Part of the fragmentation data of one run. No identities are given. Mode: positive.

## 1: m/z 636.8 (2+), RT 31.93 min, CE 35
371.8 10
435.8 23
439.5 9
536.6 8
544.7 16
580.4 21
618.7 16
627.9 20
703.7 9
705.6 10
722.2 9
742.4 100
743.5 12
944.2 9

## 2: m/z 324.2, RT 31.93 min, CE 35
162.9 1
183.9 1
213.0 2
268.2 37
269.1 100
270.0 1
279.9 2
288.7 2
307.2 5

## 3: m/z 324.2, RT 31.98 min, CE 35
115.9 1
212.1 3
268.1 100
306.1 1

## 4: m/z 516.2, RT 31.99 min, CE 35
222.1 13
354.2 4
384.2 100

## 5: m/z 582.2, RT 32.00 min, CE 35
240.7 28
267.8 34
268.6 16
325.1 17
358.0 25
369.4 20
402.3 40
420.1 28
536.6 16
537.4 34
541.1 19
563.2 17
563.9 100
564.7 59

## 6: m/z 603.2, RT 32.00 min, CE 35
304.3 10
335.1 100
381.6 5
408.2 5
416.8 5
441.2 5
457.2 5
470.4 5
497.1 58
531.0 5
549.1 10
567.3 6
571.8 8
585.3 7

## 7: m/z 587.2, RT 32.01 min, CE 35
203.1 8
319.2 100
347.2 22
364.8 4
425.2 4
453.5 3
468.4 2
471.2 30
481.2 21
505.0 3
525.3 11
541.3 4
569.3 4
573.8 3

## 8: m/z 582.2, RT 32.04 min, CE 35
240.4 67
268.2 26
268.8 15
297.0 26
310.2 20
353.2 28
371.0 17
402.4 64
462.1 36
528.9 17
537.3 17
551.9 70
563.3 21
564.4 100

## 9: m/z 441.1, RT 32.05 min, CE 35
209.2 9
279.2 11
312.9 11
324.3 8
326.2 9
351.0 9
377.1 8
391.8 9
395.3 27
396.0 15
404.8 12
418.7 12
423.0 100
432.1 27

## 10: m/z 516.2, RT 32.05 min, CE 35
222.1 20
308.4 1
337.2 2
354.1 5
384.2 100
463.1 2
498.1 2

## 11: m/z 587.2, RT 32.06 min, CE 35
202.9 14
319.1 100
347.1 26
363.3 2
425.2 9
453.2 3
471.2 26
481.2 22
515.9 3
525.2 10
526.3 2
545.8 2
550.9 2
569.2 3

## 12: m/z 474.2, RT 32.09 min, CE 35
327.1 100
345.1 22
428.2 1
430.3 2
456.1 15

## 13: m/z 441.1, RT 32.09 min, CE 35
279.1 76
338.3 28
347.8 31
359.9 17
367.7 51
371.3 19
377.8 18
389.4 15
391.0 15
397.4 45
412.1 22
419.2 24
423.1 100
432.3 26

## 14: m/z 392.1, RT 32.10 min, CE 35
148.9 3
179.0 1
245.0 100
262.9 16
271.1 1
308.2 1
317.1 4
374.1 6

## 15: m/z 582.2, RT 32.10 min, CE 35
240.6 50
265.1 17
268.3 100
324.9 35
401.9 34
410.2 11
417.0 11
420.3 23
515.3 11
516.9 12
528.0 35
529.3 33
546.8 13
564.4 64

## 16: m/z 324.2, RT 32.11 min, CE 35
115.9 2
212.1 3
268.1 100
306.0 1

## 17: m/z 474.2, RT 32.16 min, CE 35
327.1 100
345.1 21
456.2 16

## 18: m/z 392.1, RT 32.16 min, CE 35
148.9 3
245.0 100
263.1 16
299.0 1
317.1 5
374.1 5

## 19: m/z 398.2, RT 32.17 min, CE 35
163.0 7
218.1 12
236.1 55
289.0 21
306.3 16
307.0 27
335.0 100
345.1 8
352.7 13
362.8 20
379.7 11
380.4 8
388.8 8
391.6 6

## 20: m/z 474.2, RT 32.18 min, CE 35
327.1 53
328.1 100
345.2 12
346.1 22
429.0 2
431.3 2
456.2 6
457.1 25

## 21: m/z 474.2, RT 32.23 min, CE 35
327.1 100
345.1 21
428.2 1
456.1 16

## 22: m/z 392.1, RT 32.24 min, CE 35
148.9 3
245.0 100
263.1 18
317.2 5
374.1 5

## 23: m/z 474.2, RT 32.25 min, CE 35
327.2 56
328.1 100
345.1 13
346.2 26
429.1 2
431.2 1
456.2 4
457.2 24

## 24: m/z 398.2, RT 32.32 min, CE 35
162.9 5
218.0 12
236.1 33
288.9 14
307.1 30
316.8 5
335.1 100
345.0 4
352.0 3
352.8 5
363.2 3
380.1 4
388.9 3
392.3 4

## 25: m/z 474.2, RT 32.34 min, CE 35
327.1 37
328.1 100
345.1 8
346.2 27
429.1 2
431.2 1
457.1 23

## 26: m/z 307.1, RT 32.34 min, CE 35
108.9 12
127.0 61
130.0 8
144.9 19
162.8 14
186.9 37
205.0 84
244.9 4
265.4 5
269.8 5
271.0 31
275.8 4
289.0 100
298.4 6

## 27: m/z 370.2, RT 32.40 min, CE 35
163.0 4
289.0 3
306.3 1
306.9 9
325.2 2
335.0 100
352.0 9
352.8 59

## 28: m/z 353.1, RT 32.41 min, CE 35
137.0 6
144.9 4
191.0 8
209.0 8
261.1 7
272.0 8
279.3 6
290.5 5
291.2 5
311.8 8
317.2 12
335.2 100
336.1 18
344.6 5

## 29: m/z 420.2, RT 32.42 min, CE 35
137.0 79
178.9 17
255.0 16
298.7 16
348.8 22
358.2 73
359.5 58
360.4 33
375.2 48
394.7 28
399.4 19
402.3 100
403.0 18
411.4 47

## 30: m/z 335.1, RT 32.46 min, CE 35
108.8 12
126.8 100
144.9 13
168.9 4
173.1 5
186.9 26
195.1 5
215.0 3
233.0 58
252.9 9
271.0 28
288.9 54
317.1 24
335.4 3

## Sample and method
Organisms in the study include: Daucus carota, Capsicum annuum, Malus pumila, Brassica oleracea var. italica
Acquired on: LTQ-FT (Thermo Fisher Scientific)
This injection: tissue: fruit; isolate: KDRI2022_SE62_KP014; organism: Cucurbita maxima
Project: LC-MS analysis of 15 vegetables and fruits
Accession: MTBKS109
